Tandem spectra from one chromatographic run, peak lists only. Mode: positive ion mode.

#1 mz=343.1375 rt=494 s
**50-100%** 163.074
**15-50%** 105.031
**4-15%** 164.076	129.967

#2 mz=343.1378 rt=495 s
**50-100%** 163.073
**15-50%** 164.077	105.032
**4-15%** 341.260	301.076	245.167	216.913	149.059	106.038

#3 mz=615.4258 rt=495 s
**50-100%** 607.941	607.440	606.940	337.107	177.116	133.084
**15-50%** 613.449	612.471	610.902	607.594	537.427	446.322	441.321	421.884	401.271	385.374	365.133	333.188	239.143	215.127	195.118	188.104	155.095	131.070	115.077	111.071	103.070	96.087

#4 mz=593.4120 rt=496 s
**50-100%** 584.924	133.086
**15-50%** 591.395	585.441	585.428	578.379	577.490	446.158	435.053	422.342	397.366	384.336	378.218	357.093	283.143	281.144	259.110	252.120	233.080	203.159	197.118	178.139	177.109	177.085	149.132	121.918	112.083	102.065

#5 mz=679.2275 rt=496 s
**50-100%** 365.133	337.102
**15-50%** 366.138
**4-15%** 367.138	338.104

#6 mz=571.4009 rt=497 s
**50-100%** 563.411	562.912
**15-50%** 565.898	565.490	563.921	548.509	437.279	436.781	401.933	365.132	362.895	338.107	337.098	197.224	177.111	155.100	133.081	131.070	111.125
**4-15%** 528.962	424.359	409.389	377.909	349.180	315.184	142.089	139.104	127.151

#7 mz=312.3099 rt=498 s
**50-100%** 149.058
**15-50%** 105.031
**4-15%** 298.308	279.156	261.175	220.834	197.045	165.144	164.114	155.105	135.076	135.003	127.944

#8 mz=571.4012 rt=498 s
**50-100%** 563.409	562.908	177.111
**15-50%** 569.317	565.392	564.455	563.912	563.317	551.014	501.335	479.267	436.759	428.263	386.374	365.130	359.747	353.216	337.108	333.207	262.108	261.102	241.196	184.830	153.130	134.091	123.084	102.069	98.916

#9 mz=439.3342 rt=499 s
**50-100%** 398.147	315.280	279.216	205.165	191.144	147.114	109.102	107.082
**15-50%** 422.349	421.346	394.905	246.018	163.109	121.099	105.074

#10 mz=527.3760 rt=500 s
**50-100%** 519.388	518.887
**15-50%** 524.406	524.356	521.868	521.362	519.890	510.374	384.744	177.110	133.082
**4-15%** 525.422	525.359	524.867	519.095	507.328	470.382	464.960	395.213	378.311	377.212	356.305	320.252	311.247	287.172	195.138	141.109	107.072

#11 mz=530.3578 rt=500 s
**50-100%** 527.901	527.397	519.386	518.887
**15-50%** 528.403	525.288	521.864	521.365	520.388	519.883	518.773	393.252
**4-15%** 526.044	522.366	515.121	443.860	422.244	421.231	396.233	395.219	380.278	377.210	342.345	245.137	239.223	199.127	189.117	175.103

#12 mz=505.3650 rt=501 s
**50-100%** 497.374	496.874
**15-50%** 499.856	499.348	497.881	362.221
**4-15%** 503.319	500.863	499.782	499.240	498.472	488.361	481.260	453.846	373.712	373.204	371.229	370.735	365.133	333.185	256.018	243.145	232.133	223.165	221.136	199.096	124.074	102.066

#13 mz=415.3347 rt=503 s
**50-100%** 413.369	413.309	413.186	401.200	397.350	347.214	332.953	273.031	259.914	236.914	221.218	221.185	199.978	195.096	193.033	182.123	177.088	165.160	147.119	142.080	117.069	115.071	105.029
**15-50%** 412.308

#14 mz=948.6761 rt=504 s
**50-100%** 946.717	946.218	945.229	931.688	353.204	265.165	133.085
**15-50%** 946.426	946.010	932.687	804.529	750.546	375.863	369.798	349.898	337.108	323.226	251.177	231.062	229.964	177.109	175.098	153.093

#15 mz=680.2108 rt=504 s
**50-100%** 365.133
**15-50%** 366.138	337.102
**4-15%** 367.140	338.106

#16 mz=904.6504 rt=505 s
**50-100%** 887.668
**15-50%** 902.848	902.488	902.159	901.571	888.649	849.603	846.859	635.372	587.408	566.790	497.314	482.712	429.382	386.362	365.132	360.090	348.145	341.330	337.111	319.175	270.220	267.121	248.967	241.069	177.095	117.069	109.058

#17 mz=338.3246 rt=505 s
**50-100%** 322.331	163.081	114.088
**15-50%** 322.307	321.307	321.270	304.702	282.277	279.073	268.263	240.236	239.076	233.219	227.222	212.191	209.194	200.189	183.168	182.086	167.146	163.147	129.980	125.128	109.103

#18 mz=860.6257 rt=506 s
**50-100%** 858.635	844.650	844.615	843.646	676.310	559.059	521.208	217.191	169.193	124.081
**15-50%** 858.435	790.553	697.595	604.438	601.417	454.855	365.134	279.881	277.140	177.104	133.080

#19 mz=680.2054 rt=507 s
**50-100%** 365.134	337.103
**15-50%** 366.136
**4-15%** 367.141	338.107

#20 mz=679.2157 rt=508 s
**50-100%** 365.133	337.103
**15-50%** 366.136
**4-15%** 367.143	338.108

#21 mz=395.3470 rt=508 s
**50-100%** 159.114	147.115	145.099	133.099	105.068
**15-50%** 311.275	297.255	275.273	255.207	247.238	242.200	241.192	213.159	203.170	201.160	199.144	187.143	179.178	177.086	173.132	164.159	161.129	146.103	143.089	132.085	96.089	95.083	91.052

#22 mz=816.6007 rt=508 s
**50-100%** 799.619	752.409	623.433	475.232	397.243	338.102	262.256	253.302	185.885	155.177	133.083	131.066
**15-50%** 814.596	813.483	800.623	480.273	458.279	413.324	405.256	385.249	385.206	366.140	365.131	351.286	337.099	262.198

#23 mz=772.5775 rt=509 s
**50-100%** 757.601	756.591	755.591	385.366	365.128	341.342	133.085
**15-50%** 770.268	769.570	769.515	673.351	535.457	501.299	480.308	459.033	451.355	416.260	381.104	375.206	373.193	307.257	221.137	200.864	177.110	175.117	173.154	161.117	127.149

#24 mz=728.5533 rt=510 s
**50-100%** 712.568	711.558	337.102
**15-50%** 726.964	724.987	714.384	713.552	677.469	658.764	609.165	474.097	470.666	459.275	397.255	385.361	365.136	359.932	341.348	327.202	323.140	316.704	298.102	229.138	222.141	221.135	211.145	161.112	133.081

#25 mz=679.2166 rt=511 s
**50-100%** 365.134	337.103
**15-50%** 366.136
**4-15%** 367.140	338.107

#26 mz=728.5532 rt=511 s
**50-100%** 711.563	337.106
**15-50%** 713.556	712.571	522.379	397.239	367.148	365.132	341.345	338.104	177.112	133.084
**4-15%** 726.874	708.647	631.447	542.797	483.353	459.270	453.244	437.308	352.846	342.348	309.184	283.260	227.136	226.947	135.003	128.070

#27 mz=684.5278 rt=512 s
**50-100%** 668.539	667.534
**15-50%** 669.534	652.421	441.330	416.242	385.359	377.268	366.140	365.128	354.225	345.213	341.348	339.114	338.098	310.196	309.185	298.281	292.214	276.138	269.730	217.042	207.137	133.083	119.089	113.132	105.072	101.057

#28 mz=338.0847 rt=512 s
**50-100%** 304.258	301.172	297.111	210.908	167.066	123.115	113.147

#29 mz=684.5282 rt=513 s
**50-100%** 667.538
**15-50%** 669.537	668.529	365.132	341.339	338.107	337.104	309.191	265.164	177.109	133.084
**4-15%** 670.548	648.790	624.487	524.432	429.389	415.256	385.370	367.134	366.944	366.135	345.166	284.215	220.784	169.121	134.088	129.068	107.050

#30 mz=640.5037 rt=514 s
**50-100%** 623.505
**15-50%** 625.510	624.510	385.362	133.084
**4-15%** 579.483	512.377	414.841	387.373	371.227	365.132	341.349	301.724	301.213	297.310	270.717	265.160	249.209	245.136	243.173	233.171	231.195	221.135	185.130	175.093	163.114	155.172	155.105

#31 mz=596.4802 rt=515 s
**50-100%** 579.477
**15-50%** 580.484	341.339	327.197	177.109	133.087
**4-15%** 581.490	491.428	464.780	417.197	328.211	317.188	315.297	309.180	297.313	297.241	283.173	270.700	261.201	239.150	227.207	184.889	175.148	173.136	161.112	157.097	155.176	141.108

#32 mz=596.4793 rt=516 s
**50-100%** 580.480	579.479
**15-50%** 581.476	579.415	536.464	385.368	341.338	327.197	193.083	177.110	157.985	105.032
**4-15%** 428.781	425.769	420.868	395.307	366.131	328.208	310.321	297.313	265.132	222.146	221.129	219.111	218.194	217.156	215.124	133.084

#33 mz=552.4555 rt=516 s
**50-100%** 535.454
**15-50%** 537.455	536.456	385.366	283.169	177.112
**4-15%** 518.135	509.411	491.434	447.412	427.132	424.653	384.102	379.871	341.340	337.115	328.967	324.174	297.941	290.242	239.140	227.924	221.151	194.112	178.113	169.100	133.088	111.117

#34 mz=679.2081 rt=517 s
**50-100%** 365.133	337.102
**15-50%** 366.135
**4-15%** 367.143	338.107

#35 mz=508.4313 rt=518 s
**50-100%** 491.427
**15-50%** 492.428	239.146	133.084
**4-15%** 506.235	505.323	494.438	491.382	465.361	447.396	425.347	403.383	385.361	367.169	341.319	241.153	229.048	211.238	211.093	209.113	207.109	177.111	168.114	141.161	135.105

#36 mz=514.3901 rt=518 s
**50-100%** 177.089
**15-50%** 469.361	467.850	431.222	428.930	378.196	377.181	365.130	291.864	197.121	184.881	178.095	166.065	123.044

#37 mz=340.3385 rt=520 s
**50-100%** 338.106	163.074
**15-50%** 105.031
**4-15%** 338.336	337.101	270.318	217.083	149.057	142.117

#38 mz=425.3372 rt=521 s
**50-100%** 423.195	381.302	365.131	338.105	251.042
**15-50%** 390.178	355.840	339.103	261.108	205.074	191.170

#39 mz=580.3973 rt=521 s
**50-100%** 571.414	568.927
**15-50%** 578.448	577.940	577.445	572.409	571.914	569.934	569.430	535.383	486.371	328.761	301.215	295.229	273.182	270.217	269.720	267.157	261.102	238.781	231.193	174.168	173.153	137.134	133.083	125.093	117.089	116.110

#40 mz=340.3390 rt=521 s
**50-100%** 338.106	163.073
**15-50%** 105.032
**4-15%** 338.336	338.026	293.105	278.957	218.077	188.945	153.025	139.107	111.117	107.082

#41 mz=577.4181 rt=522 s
**50-100%** 569.436	568.933
**15-50%** 575.400	572.415	571.907	571.404	570.432	569.934	532.833	443.831	429.285	386.304	371.232	356.789	347.276	338.101	337.101	328.275	299.243	271.218	270.214	261.106	233.172	231.191	173.152	117.089
**4-15%** 212.181	115.110

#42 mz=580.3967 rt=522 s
**50-100%** 577.946	577.444	568.931
**15-50%** 578.451	571.904	571.403	569.934	569.435	231.192	173.155	117.089
**4-15%** 570.430	560.348	541.575	495.445	385.796	327.752	311.219	298.735	288.167	272.203	233.177	232.197	212.172	186.121	185.133	175.136	115.112

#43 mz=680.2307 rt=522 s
**50-100%** 365.134
**15-50%** 366.136	337.102
**4-15%** 367.138	338.105

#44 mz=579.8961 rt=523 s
**50-100%** 577.945	577.445	569.434
**15-50%** 571.411	568.933	173.152
**4-15%** 572.904	572.413	571.905	570.439	569.935	396.261	347.277	339.255	337.096	327.761	298.735	272.195	243.170	233.171	231.191	118.098	117.089	115.109

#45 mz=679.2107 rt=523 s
**50-100%** 365.132	337.103
**15-50%** 366.137	338.106

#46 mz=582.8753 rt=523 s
**50-100%** 580.422	579.923
**15-50%** 580.925	571.908	243.167	214.150	173.152
**4-15%** 571.407	553.587	551.503	513.868	498.872	365.129	330.230	324.339	301.742	301.718	301.210	293.206	270.227	263.236	262.250	241.094	190.138	185.127	164.927	158.967	115.110

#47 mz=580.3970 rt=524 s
**50-100%** 577.947	577.444	173.151
**15-50%** 578.446	572.417	571.915	571.413	570.426	569.431	568.926	405.330	369.258	347.279	327.757	301.214	231.194	214.159
**4-15%** 569.935	568.847	479.381	371.226	349.274	309.228	309.192	302.720	243.167	233.173	193.155

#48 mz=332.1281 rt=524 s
**50-100%** 149.059
**15-50%** 105.032
**4-15%** 315.132	295.192	196.992	150.061	129.983	106.031

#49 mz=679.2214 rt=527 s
**50-100%** 365.132	337.102
**15-50%** 366.137
**4-15%** 367.139	338.107

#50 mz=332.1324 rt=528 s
**50-100%** 149.058
**15-50%** 105.032
**4-15%** 150.062	106.034

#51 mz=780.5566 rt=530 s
**50-100%** 772.071	365.134	337.102	231.194	173.149
**15-50%** 778.685	778.608	778.104	777.618	776.069	746.429	622.471	554.907	540.438	407.300	386.300	341.195	336.226	327.760	298.738	284.266	246.224	233.171	185.135	177.112	157.120	117.086	115.109

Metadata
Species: Homo sapiens
MS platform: maXis
Preparation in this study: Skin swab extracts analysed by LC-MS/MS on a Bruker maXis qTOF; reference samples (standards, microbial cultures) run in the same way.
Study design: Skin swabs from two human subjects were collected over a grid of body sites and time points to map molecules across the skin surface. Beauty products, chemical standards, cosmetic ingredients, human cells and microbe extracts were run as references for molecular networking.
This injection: material: skin swab
Project: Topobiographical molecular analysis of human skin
